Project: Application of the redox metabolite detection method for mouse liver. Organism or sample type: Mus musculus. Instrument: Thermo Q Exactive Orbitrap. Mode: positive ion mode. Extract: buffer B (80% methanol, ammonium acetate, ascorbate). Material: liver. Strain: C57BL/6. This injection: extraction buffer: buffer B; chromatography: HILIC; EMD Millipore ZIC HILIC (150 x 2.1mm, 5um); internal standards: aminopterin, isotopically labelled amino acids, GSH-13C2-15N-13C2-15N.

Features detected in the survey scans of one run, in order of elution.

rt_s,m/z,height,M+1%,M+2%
265,240.181,3.0e4,-,-
265,153.102,2.9e4,-,-
265,797.740,2.7e4,-,-
265,416.214,2.7e4,-,-
265,174.112,2.7e4,-,-
267,143.082,2.0e5,-,-
267,907.848,3.1e4,-,-
267,497.343,3.1e4,-,-
267,270.315,2.8e4,-,-
267,343.188,2.2e4,-,-
268,293.074,3.4e4,-,-
268,890.814,2.9e4,-,-
268,616.477,2.8e4,-,-
268,280.105,2.7e4,-,-
268,197.154,2.3e4,-,-
270,153.091,3.5e4,-,-
270,226.097,3.1e4,-,-
270,356.222,2.4e4,-,-
270,206.067,2.4e4,-,-
271,297.181,4.4e4,-,-
271,155.154,4.2e4,-,-
271,326.378,4.0e4,-,-
271,629.554,3.8e4,-,-
271,654.566,3.5e4,-,-
271,167.045,3.1e4,-,-
271,105.954,2.5e4,-,-
273,203.103,6.5e4,-,-
273,252.159,3.2e4,-,-
273,510.311,3.0e4,-,-
274,171.076,1.2e5,-,-
274,305.303,3.3e4,-,-
274,178.986,3.1e4,-,-
274,138.055,3.0e4,-,-
274,357.283,2.8e4,-,-
274,179.093,2.5e4,-,-
276,222.950,3.5e4,-,-
276,118.069,2.8e4,-,-
276,685.615,2.6e4,-,-
277,239.064,4.0e4,-,-
277,252.123,3.9e4,-,-
